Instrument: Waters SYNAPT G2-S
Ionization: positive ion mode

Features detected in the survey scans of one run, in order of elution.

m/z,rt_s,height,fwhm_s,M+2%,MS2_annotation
144.0658,513,1.1e4,30,-,
248.1491,516,2.5e6,17,-,
189.0758,516,1.0e5,17,-,
348.1691,516,6.1e4,12,-,
276.0896,516,5.3e4,12,-,
294.1000,516,3.0e4,12,-,
407.2280,516,1.9e4,17,-,
145.0497,516,1.5e4,17,-,
617.3599,516,1.4e4,14,-,
144.1022,516,1.0e4,33,-,
212.1043,516,9.2e3,17,-,
399.0884,516,8.9e3,17,-,
203.0525,521,7.1e4,22,-,
379.1201,521,5.0e4,12,-,
395.0938,521,2.9e4,17,-,
389.1308,521,2.4e4,12,-,
334.0925,521,2.2e4,17,-,
263.0733,521,2.1e4,17,-,
240.0537,521,2.1e4,17,-,
350.0661,521,1.9e4,17,-,
373.1571,521,1.6e4,12,-,
162.1126,521,1.4e4,14,-,
391.0999,521,1.4e4,12,-,
371.1333,521,1.3e4,21,-,
460.1670,521,1.2e4,17,-,
407.0751,521,9.2e3,17,-,
380.0945,525,3.6e5,17,8,
364.1206,525,2.3e5,17,-,C12H23NNaO10+
262.1282,525,1.4e5,17,-,
244.1176,525,6.4e4,26,-,
277.0893,525,5.5e4,14,-,
216.1229,525,5.0e4,17,-,
202.0686,525,4.8e4,17,-,
143.0317,525,2.4e4,14,-,
307.0428,525,1.6e4,38,-,
260.0529,525,1.5e4,14,-,
234.1333,525,1.2e4,21,-,
118.0866,525,1.0e4,21,-,
116.0709,525,8.2e3,21,-,
204.1340,530,9.0e4,21,-,
757.4052,530,4.9e4,30,-,
216.0977,530,4.3e4,21,-,
157.0973,530,4.2e4,21,-,
288.2023,530,3.6e4,12,-,
260.1963,530,1.2e4,35,-,
241.1545,530,1.1e4,80,-,
457.1672,534,4.2e5,12,-,
252.0774,534,9.6e4,16,-,
184.0904,534,7.2e4,21,-,
326.1104,534,3.7e4,26,-,
310.1151,534,3.4e4,16,-,
398.0937,534,3.1e4,12,-,
354.1046,534,1.4e4,21,-,
208.0877,534,1.2e4,16,-,
165.0096,534,8.7e3,16,-,
186.1061,537,2.3e6,16,3,
230.0956,537,1.0e6,16,-,C9H16N3O2S+
497.1377,537,4.2e5,12,-,
268.0513,537,3.8e5,16,10,
127.0328,537,3.6e5,16,-,
495.1228,537,1.8e5,16,-,
176.1283,537,7.3e4,16,-,
297.1439,537,7.2e4,16,-,C14H21N2O5+
479.1489,537,6.8e4,16,-,
164.9885,537,4.9e4,21,-,
180.9833,537,2.4e4,21,-,
224.0616,537,1.7e4,21,-,
436.0495,537,1.5e4,16,-,
149.0143,537,1.3e4,16,-,
392.0599,537,8.9e3,16,-,
208.9780,537,8.8e3,21,-,
228.0801,537,8.4e3,21,-,
408.0550,537,8.2e3,16,-,
203.1389,542,4.4e4,22,-,
160.0971,546,1.3e5,12,-,
369.2485,546,1.6e4,43,-,
758.2187,546,1.2e4,35,60,
832.2368,546,1.1e4,30,70,
306.0068,551,8.6e3,22,-,
270.0637,555,1.9e5,17,-,C8H16NO7S+
252.0533,555,1.1e5,17,-,C8H14NO6S+
417.2442,555,7.8e4,21,-,
290.0089,555,6.5e4,17,12,
143.0818,555,2.8e4,14,-,
241.9883,555,2.5e4,12,-,
204.0324,555,1.8e4,17,-,
138.0224,555,1.4e4,16,-,
126.0226,555,1.3e4,38,-,
201.9336,555,1.3e4,26,-,
510.1934,555,1.3e4,14,-,
176.9341,563,3.6e4,12,-,
190.8910,563,8.6e3,21,-,
363.9859,567,4.3e5,12,17,
243.9443,567,1.0e5,16,-,
308.0193,567,2.6e4,25,-,
461.9622,567,2.3e4,12,-,
195.9774,572,7.1e4,17,-,
469.0952,575,1.4e5,17,-,
507.0506,575,3.7e4,22,-,
165.9668,580,3.2e5,17,-,
401.8546,580,2.1e4,22,-,
626.8270,580,1.8e4,17,-,
833.6965,580,1.1e4,17,-,
628.8248,580,9.0e3,17,-,
176.8756,584,1.2e6,30,19,
136.9406,584,1.6e5,26,12,
234.9169,584,1.0e5,26,19,
332.8934,584,1.0e5,17,-,
372.8281,584,5.1e4,26,36,
528.8476,584,4.3e4,17,-,
470.8049,584,3.1e4,22,43,
666.7585,584,3.0e4,22,-,
334.8918,584,2.7e4,22,-,
568.7822,584,2.5e4,26,-,
430.8706,584,2.4e4,17,-,
804.6702,584,2.3e4,22,83,
764.7366,584,2.0e4,17,-,
668.7566,584,1.9e4,29,-,
530.8460,584,1.8e4,17,-,
290.8830,584,1.6e4,22,-,
608.7163,584,1.5e4,30,-,
486.8371,584,1.5e4,22,-,
766.7341,584,1.4e4,22,33,
570.7801,584,1.4e4,22,-,
510.7396,584,1.3e4,30,-,
330.8180,584,1.3e4,30,-,
706.6936,584,1.2e4,22,75,
180.8717,584,1.2e4,30,-,
428.7940,584,9.8e3,30,-,
526.7711,584,9.7e3,30,-,
610.7149,584,8.9e3,26,-,
432.8685,584,8.9e3,17,-,
624.7483,584,8.8e3,26,-,
200.0683,589,3.8e4,16,-,
314.7868,589,2.7e4,37,-,
412.7630,589,1.9e4,37,-,
370.7531,589,1.7e4,42,-,
452.6982,589,1.6e4,16,-,
590.6099,589,9.8e3,21,-,
454.6968,589,9.4e3,16,-,
566.7057,589,9.4e3,33,-,
550.6743,589,9.1e3,37,-,
468.7293,589,9.0e3,37,-,
316.7848,589,8.9e3,37,-,
162.1126,593,4.0e5,17,1,C7H16NO3+
103.0394,593,2.9e4,17,-,
102.0917,593,8.4e3,17,-,
333.0850,601,1.5e4,14,-,
371.0409,601,8.2e3,14,-,
304.1750,610,8.1e5,14,-,
348.0693,610,8.0e4,14,-,
168.0768,610,1.3e4,14,-,
385.1278,613,2.3e5,12,-,C14H21N6O5S+
136.0621,613,9.8e4,17,-,
130.0502,613,8.3e4,17,-,
250.0740,613,5.7e4,12,-,
556.2161,613,4.4e4,12,-,
134.0275,613,4.3e4,12,-,
359.2030,618,3.7e5,12,2,C14H27N6O5+
276.1446,618,1.2e5,12,-,
110.0717,618,1.1e5,30,-,
422.1049,618,5.6e4,16,8,
156.0770,618,5.6e4,26,-,
229.1545,618,1.9e4,16,-,
229.1183,618,1.0e4,16,-,
588.1886,622,3.2e5,17,-,
334.1855,622,2.5e5,12,-,
459.1468,622,3.4e4,12,-,
308.0916,622,1.7e4,12,-,
346.0488,622,1.6e4,12,-,
302.1591,622,1.4e4,16,-,
283.1218,622,8.9e3,17,-,
328.0900,626,2.3e5,16,-,
248.1128,626,2.3e5,12,-,
290.1343,626,1.6e5,16,-,
146.1179,626,1.3e5,12,-,
161.0924,626,1.2e5,16,-,
332.1698,626,1.2e5,12,-,
273.1078,626,7.1e4,16,-,
215.1025,626,6.4e4,16,-,
366.0456,626,6.4e4,12,-,
291.1183,626,4.6e4,21,-,
225.0867,626,3.3e4,21,-,
309.1286,626,3.0e4,16,-,
296.0656,626,2.8e4,16,-,
104.1073,626,2.7e4,16,-,
208.0605,626,2.4e4,17,-,
147.0768,626,1.4e4,12,-,
555.2320,626,1.2e4,16,-,
274.1869,626,9.4e3,16,-,
290.1592,631,8.5e5,14,-,
347.0844,631,8.9e4,17,-,
350.0834,631,4.2e4,17,8,
216.0867,634,8.5e3,47,-,
276.1439,639,1.4e6,14,-,
160.1338,639,8.6e5,14,-,
262.1283,639,2.2e5,14,-,
101.0601,639,8.4e4,14,-,
270.0636,639,5.3e4,21,-,
526.0375,639,3.8e4,12,-,
